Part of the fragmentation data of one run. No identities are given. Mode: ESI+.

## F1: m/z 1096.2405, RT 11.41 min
89.063 (1)
133.090 (2)
177.119 (2)
265.264 (1)
309.290 (28)
310.294 (7)
311.297 (2)
331.184 (1)
349.193 (1)
353.320 (1)
393.225 (1)
437.252 (1)
481.281 (1)
525.307 (1)
569.338 (1)
569.422 (1)
570.333 (1)
613.362 (1)
613.444 (1)
614.368 (1)
614.456 (1)
657.389 (1)
657.475 (1)
701.419 (1)
701.519 (1)
702.506 (1)
745.520 (1)
1008.192 (1)
1008.681 (1)
1084.746 (1)
1085.256 (1)
1093.271 (2)
1093.764 (3)
1094.268 (3)
1096.240 (100)

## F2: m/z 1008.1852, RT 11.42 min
89.062 (1)
133.092 (3)
177.119 (1)
265.261 (1)
283.274 (1)
309.290 (33)
310.294 (8)
311.297 (1)
353.318 (1)
393.227 (1)
525.308 (1)
569.341 (1)
569.419 (1)
613.451 (2)
657.478 (1)
997.192 (1)
997.703 (1)
1005.203 (2)
1005.701 (3)
1006.207 (1)
1008.184 (100)

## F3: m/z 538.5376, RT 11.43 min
236.244 (3)
252.277 (11)
264.278 (100)
265.281 (19)
282.289 (17)
283.293 (3)
520.527 (4)

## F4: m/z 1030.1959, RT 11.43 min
89.065 (1)
133.090 (3)
177.118 (1)
265.260 (1)
305.167 (1)
309.290 (30)
310.294 (7)
311.296 (1)
353.316 (1)
481.279 (1)
525.306 (1)
569.336 (2)
569.422 (1)
570.336 (1)
613.362 (1)
613.450 (1)
657.485 (1)
745.532 (1)
1018.701 (1)
1019.209 (1)
1027.220 (2)
1027.718 (3)
1028.219 (2)
1030.198 (100)

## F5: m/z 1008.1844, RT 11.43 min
133.091 (2)
177.118 (1)
265.261 (1)
309.290 (33)
310.293 (7)
311.298 (1)
481.280 (1)
525.307 (1)
525.393 (1)
569.334 (1)
569.425 (1)
613.361 (1)
657.477 (1)
745.536 (1)
997.189 (1)
1005.203 (2)
1005.709 (3)
1006.205 (2)
1008.184 (100)

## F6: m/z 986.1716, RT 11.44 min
89.063 (1)
133.090 (2)
177.119 (1)
265.260 (1)
283.274 (1)
309.290 (32)
310.293 (8)
311.299 (1)
481.277 (1)
525.308 (1)
525.395 (1)
569.333 (1)
745.536 (1)
974.679 (1)
975.174 (1)
983.193 (2)
983.688 (2)
984.194 (2)
986.170 (100)

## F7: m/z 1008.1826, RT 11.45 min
89.063 (1)
133.090 (2)
177.118 (1)
265.262 (1)
305.167 (1)
309.289 (31)
310.292 (7)
311.297 (1)
393.223 (1)
437.251 (1)
481.277 (1)
525.307 (1)
525.393 (1)
569.333 (1)
569.425 (1)
613.359 (1)
613.447 (1)
657.480 (1)
701.503 (1)
745.532 (1)
789.558 (1)
1005.203 (2)
1005.699 (3)
1006.209 (2)
1008.182 (100)

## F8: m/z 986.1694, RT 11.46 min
89.063 (1)
133.090 (2)
177.116 (1)
265.262 (1)
309.289 (32)
310.292 (7)
311.300 (1)
353.316 (1)
437.251 (1)
481.278 (1)
525.306 (1)
525.394 (1)
569.335 (1)
569.421 (1)
975.182 (1)
983.189 (2)
983.689 (3)
984.192 (2)
986.168 (100)

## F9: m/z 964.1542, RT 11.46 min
133.090 (1)
265.261 (1)
283.273 (1)
309.289 (32)
310.294 (7)
311.296 (1)
437.251 (1)
481.277 (1)
525.305 (1)
525.396 (1)
569.336 (1)
569.420 (1)
613.444 (1)
960.167 (1)
960.686 (2)
961.189 (3)
961.679 (3)
962.180 (1)
964.156 (100)

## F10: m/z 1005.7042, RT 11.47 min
133.090 (7)
177.117 (3)
265.260 (4)
309.289 (100)
310.293 (20)
353.320 (2)
437.249 (2)
481.276 (3)
525.305 (4)
569.332 (4)
569.420 (3)
613.362 (3)
613.451 (2)
657.475 (3)
996.690 (2)
1005.704 (11)

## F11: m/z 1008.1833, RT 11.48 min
89.063 (1)
133.091 (2)
177.119 (1)
265.262 (1)
309.289 (30)
310.293 (6)
311.296 (1)
353.315 (1)
393.224 (1)
437.249 (1)
481.278 (1)
525.306 (2)
525.392 (1)
569.333 (2)
569.418 (1)
613.362 (1)
613.450 (1)
657.388 (1)
657.477 (1)
701.501 (1)
745.532 (1)
1005.201 (2)
1005.705 (3)
1006.204 (2)
1008.182 (100)

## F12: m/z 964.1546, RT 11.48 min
89.063 (1)
133.090 (2)
177.117 (1)
265.260 (2)
309.290 (29)
310.294 (7)
311.295 (1)
349.194 (1)
437.250 (1)
481.282 (1)
525.310 (1)
525.394 (1)
569.336 (1)
569.422 (1)
613.451 (1)
953.165 (1)
960.686 (2)
961.185 (3)
961.675 (3)
962.183 (1)
964.154 (100)

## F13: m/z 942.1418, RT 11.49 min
89.063 (1)
133.091 (1)
177.118 (1)
265.259 (1)
283.272 (1)
309.289 (30)
310.292 (8)
311.295 (1)
437.243 (1)
481.276 (1)
525.308 (1)
525.393 (1)
569.341 (1)
931.150 (1)
939.160 (2)
939.663 (2)
940.166 (1)
942.140 (100)

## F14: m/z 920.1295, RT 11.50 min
133.090 (1)
135.120 (1)
236.246 (2)
265.262 (2)
283.274 (1)
309.289 (32)
310.293 (8)
311.294 (1)
437.248 (1)
525.306 (1)
576.590 (2)
577.592 (1)
909.150 (1)
917.141 (1)
917.646 (2)
918.152 (1)
920.127 (100)

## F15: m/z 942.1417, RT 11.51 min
89.063 (1)
133.091 (1)
135.123 (1)
177.118 (1)
265.262 (1)
305.167 (1)
309.289 (28)
310.293 (7)
311.294 (1)
437.251 (1)
481.279 (1)
525.308 (1)
701.502 (1)
931.154 (1)
939.159 (1)
939.659 (2)
940.164 (1)
942.141 (100)

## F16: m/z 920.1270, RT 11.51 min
133.090 (1)
236.245 (1)
265.263 (1)
283.275 (1)
309.289 (29)
310.293 (8)
311.297 (1)
353.314 (1)
481.269 (1)
525.309 (1)
525.393 (1)
569.422 (1)
576.593 (1)
613.449 (1)
917.136 (1)
917.644 (2)
918.155 (1)
920.126 (100)

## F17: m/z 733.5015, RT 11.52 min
95.088 (1)
109.106 (1)
120.969 (1)
123.122 (1)
132.107 (1)
135.120 (1)
245.234 (1)
307.273 (9)
308.280 (2)
309.289 (14)
310.290 (4)
311.297 (1)
333.285 (1)
563.449 (1)
595.492 (1)
699.492 (1)
731.025 (1)
731.541 (1)
733.502 (100)

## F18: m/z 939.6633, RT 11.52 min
133.091 (6)
177.120 (3)
265.261 (5)
309.290 (100)
310.293 (22)
311.298 (3)
437.254 (2)
481.277 (3)
481.368 (2)
525.305 (3)
525.392 (2)
569.332 (2)
701.504 (2)
939.664 (6)

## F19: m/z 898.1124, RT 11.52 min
89.062 (1)
121.105 (1)
133.090 (1)
135.121 (1)
177.119 (1)
265.260 (1)
283.271 (1)
309.289 (29)
310.293 (7)
311.299 (1)
393.224 (1)
437.246 (1)
481.278 (1)
525.307 (1)
895.129 (1)
895.633 (1)
896.143 (1)
896.604 (1)
898.113 (100)

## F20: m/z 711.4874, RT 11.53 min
83.089 (1)
95.089 (1)
109.106 (1)
121.105 (1)
123.120 (1)
135.121 (1)
151.153 (1)
263.242 (1)
265.261 (1)
283.271 (1)
307.272 (6)
308.273 (1)
309.288 (11)
310.294 (3)
313.281 (1)
327.208 (1)
361.289 (1)
383.329 (1)
411.365 (1)
453.280 (1)
573.508 (6)
574.510 (2)
621.472 (1)
645.548 (1)
647.495 (1)
708.793 (1)
709.138 (1)
709.525 (8)
711.487 (100)

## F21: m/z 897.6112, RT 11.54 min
89.063 (1)
133.089 (2)
247.251 (1)
265.263 (2)
283.275 (1)
305.167 (1)
309.289 (29)
310.294 (6)
311.295 (1)
437.252 (1)
481.278 (1)
525.303 (1)
895.128 (1)
895.633 (1)
897.611 (100)

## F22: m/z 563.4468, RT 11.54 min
155.147 (4)
225.228 (3)
264.279 (4)
271.197 (2)
285.214 (4)
293.180 (2)
299.233 (7)
307.196 (4)
321.213 (6)
322.220 (2)
369.308 (6)
383.331 (3)
453.406 (14)
454.413 (5)
475.393 (5)
476.388 (3)
561.344 (3)
561.384 (3)
561.455 (3)
563.446 (100)

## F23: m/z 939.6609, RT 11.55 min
89.063 (3)
133.090 (6)
265.262 (4)
309.289 (100)
310.292 (22)
311.297 (2)
437.249 (3)
481.276 (5)
525.306 (5)
525.394 (2)
569.332 (4)
569.423 (3)
613.366 (2)
613.447 (2)
931.159 (2)
939.667 (5)

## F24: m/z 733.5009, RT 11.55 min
109.103 (2)
121.105 (3)
133.091 (2)
137.137 (2)
164.014 (2)
265.263 (2)
307.273 (23)
308.274 (3)
309.289 (49)
310.292 (9)
311.303 (2)
327.207 (2)
349.198 (2)
353.316 (3)
563.447 (4)
564.457 (2)
573.506 (2)
596.502 (2)
597.496 (2)
730.570 (3)
731.015 (2)
731.565 (5)
733.503 (100)

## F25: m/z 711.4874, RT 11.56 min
95.088 (1)
99.047 (1)
107.092 (1)
121.106 (1)
123.123 (1)
133.106 (1)
137.136 (1)
149.135 (1)
163.154 (1)
263.245 (1)
265.260 (1)
287.215 (1)
299.171 (1)
307.274 (8)
308.282 (2)
309.288 (14)
310.293 (3)
313.285 (1)
361.277 (1)
383.332 (1)
395.328 (1)
409.342 (1)
573.505 (4)
574.510 (2)
621.468 (1)
708.518 (1)
709.140 (1)
709.528 (4)
711.487 (100)

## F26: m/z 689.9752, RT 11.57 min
81.072 (1)
95.089 (1)
263.247 (1)
307.274 (6)
308.275 (1)
309.213 (4)
309.289 (10)
310.292 (3)
319.237 (2)
321.256 (1)
369.316 (1)
383.324 (1)
445.312 (1)
447.324 (1)
599.479 (1)
601.496 (1)
602.502 (1)
687.540 (12)
688.432 (1)
689.976 (100)

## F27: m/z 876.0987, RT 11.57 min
121.105 (1)
133.091 (1)
135.120 (1)
265.261 (1)
283.270 (1)
309.289 (28)
310.293 (7)
311.296 (1)
349.201 (1)
437.251 (1)
481.278 (1)
481.364 (1)
701.505 (1)
873.116 (1)
873.616 (1)
874.120 (1)
876.099 (100)

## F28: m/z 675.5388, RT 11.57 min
184.079 (2)
211.213 (2)
263.170 (1)
283.270 (2)
293.218 (7)
294.219 (1)
295.235 (2)
307.272 (1)
309.288 (1)
321.251 (9)
322.254 (2)
323.266 (2)
337.284 (1)
355.297 (5)
356.298 (1)
377.281 (1)
383.326 (6)
384.327 (1)
405.314 (1)
409.343 (2)
419.290 (1)
425.340 (1)
437.378 (1)
447.323 (7)
448.327 (2)
449.337 (2)
521.473 (1)
547.491 (1)
559.454 (4)
560.455 (1)
561.470 (2)
565.502 (1)
587.481 (5)
588.487 (3)
673.526 (15)
675.538 (100)

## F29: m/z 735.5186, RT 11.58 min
81.072 (1)
95.089 (1)
97.105 (1)
109.107 (1)
121.105 (1)
123.121 (1)
135.121 (1)
149.139 (1)
151.154 (1)
164.014 (1)
263.248 (1)
265.262 (1)
307.273 (10)
308.279 (2)
309.288 (17)
310.291 (4)
327.206 (1)
349.198 (1)
393.221 (1)
437.244 (1)
453.287 (1)
595.495 (1)
597.512 (1)
599.521 (5)
600.522 (1)
693.472 (1)
732.586 (1)
733.037 (1)
733.503 (19)
734.003 (19)
735.518 (100)

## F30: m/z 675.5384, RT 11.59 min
95.089 (1)
99.084 (1)
109.105 (1)
184.080 (2)
211.213 (2)
283.271 (1)
293.219 (6)
294.223 (1)
295.234 (2)
321.251 (11)
322.254 (2)
323.263 (2)
355.297 (6)
356.301 (2)
377.280 (1)
383.330 (5)
384.336 (2)
405.309 (1)
409.345 (2)
419.292 (2)
425.340 (1)
427.357 (1)
447.324 (7)
448.327 (2)
449.340 (2)
521.473 (1)
549.505 (1)
559.449 (2)
561.468 (2)
565.501 (1)
566.507 (1)
587.485 (7)
588.487 (3)
589.499 (2)
673.522 (10)
675.539 (100)

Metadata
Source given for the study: food metagenome
Mass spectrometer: maXis
Material: Custard
Setting: solid material, frozen
Food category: food_source_complex
Method: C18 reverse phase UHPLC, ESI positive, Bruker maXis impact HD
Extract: ethanol-water (19:1)
Study: GFOP - Food - Beverage - Data set 1
